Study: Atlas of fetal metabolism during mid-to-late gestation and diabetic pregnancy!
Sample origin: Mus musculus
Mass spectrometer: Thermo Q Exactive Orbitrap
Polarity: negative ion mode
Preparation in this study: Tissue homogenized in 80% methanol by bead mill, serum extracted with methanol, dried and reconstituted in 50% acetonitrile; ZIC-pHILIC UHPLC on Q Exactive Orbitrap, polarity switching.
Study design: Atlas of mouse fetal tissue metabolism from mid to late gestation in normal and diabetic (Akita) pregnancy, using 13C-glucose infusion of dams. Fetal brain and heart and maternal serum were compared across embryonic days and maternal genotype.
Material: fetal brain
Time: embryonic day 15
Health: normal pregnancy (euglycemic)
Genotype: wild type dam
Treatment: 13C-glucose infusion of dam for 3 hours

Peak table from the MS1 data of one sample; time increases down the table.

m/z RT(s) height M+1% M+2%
103.0135 576 1.7e4 - -
134.0458 580 1.7e5 17 -
362.0501 580 1.7e5 - -
276.9802 580 1.2e5 23 -
549.9372 580 8.6e4 30 -
535.9461 580 5.5e4 - -
505.8681 580 4.5e4 - -
308.9777 580 3.7e4 - -
264.9742 580 3.5e4 - -
538.9477 580 2.7e4 - -
561.9441 580 2.6e4 - -
587.9368 580 2.4e4 - -
182.9302 580 2.4e4 - -
480.9701 580 2.2e4 - -
182.9777 580 2.2e4 - -
272.4801 580 2.2e4 - -
122.0315 580 2.0e4 - -
265.9832 580 1.6e4 - -
176.0383 583 1.2e5 - -
132.0289 583 1.1e5 - -
317.0983 583 8.3e4 - -
467.0432 583 7.5e4 - -
177.0418 583 6.2e4 - -
766.0170 583 6.2e4 60 43
416.9652 583 5.0e4 - -
182.9740 583 3.4e4 - -
178.0450 583 3.2e4 - -
200.0031 583 2.8e4 - -
158.0809 583 1.9e4 - -
565.9151 583 1.7e4 - -
325.1837 583 1.4e4 - -
358.0020 586 1.2e5 - -
254.9906 586 1.2e5 - -
360.0088 586 1.0e5 - -
359.0054 586 9.7e4 - -
522.0603 586 7.9e4 - -
519.0505 586 7.7e4 - -
521.0571 586 6.8e4 - -
523.0647 586 6.5e4 - -
525.0707 586 6.5e4 - -
520.0538 586 6.5e4 - -
742.0671 586 5.5e4 - -
524.0675 586 5.1e4 - -
230.9960 586 4.3e4 - -
339.0353 586 4.1e4 - -
393.0069 586 3.8e4 - -
336.9991 586 3.5e4 - -
770.0269 586 3.4e4 - -
787.9877 586 3.3e4 - -
282.0284 586 3.2e4 - -
748.0543 586 2.9e4 - -
362.0153 586 2.9e4 - -
769.0260 586 2.8e4 - -
281.0037 586 1.9e4 - -
89.0414 586 1.8e4 - -
157.0605 586 1.2e4 - -
500.0816 589 1.1e5 30 -
545.1012 589 8.7e4 - -
182.9336 589 5.4e4 - -
373.0992 589 3.8e4 - -
160.9608 589 3.7e4 - -
262.9624 589 3.4e4 - -
407.0521 589 3.2e4 - -
378.9806 589 2.4e4 - -
185.0806 589 2.1e4 - -
114.9566 589 1.5e4 - -
281.2481 589 1.5e4 - -
511.1037 593 2.1e5 21 -
569.1318 593 1.5e5 - -
274.1405 593 7.1e4 - -
296.0074 593 3.6e4 - -
302.9384 593 3.2e4 - -
121.5182 593 3.0e4 - -
349.0529 593 2.4e4 - -
492.0852 596 2.0e5 - -
443.0155 596 1.3e5 16 12
495.1094 596 1.1e5 22 -
810.0783 596 6.2e4 - -
545.1484 596 6.1e4 - -
513.1207 596 5.6e4 - -
459.0650 596 5.2e4 - -
832.0499 596 4.9e4 - -
415.5197 596 4.8e4 56 -
629.1564 596 4.5e4 - -
475.0853 596 4.4e4 - -
479.0364 596 4.3e4 - -
200.0553 596 3.7e4 - -
244.0455 596 3.3e4 - -
75.7708 596 3.1e4 - -
118.9972 596 3.1e4 - -
444.1013 596 3.0e4 - -
182.9286 596 2.7e4 - -
129.0418 596 2.6e4 - -
149.0078 596 2.5e4 - -
514.1702 596 2.4e4 - -
443.0968 596 2.3e4 - -
108.0365 596 2.2e4 - -
615.2577 596 1.9e4 - -
155.0446 596 1.8e4 - -
408.0886 596 1.8e4 - -
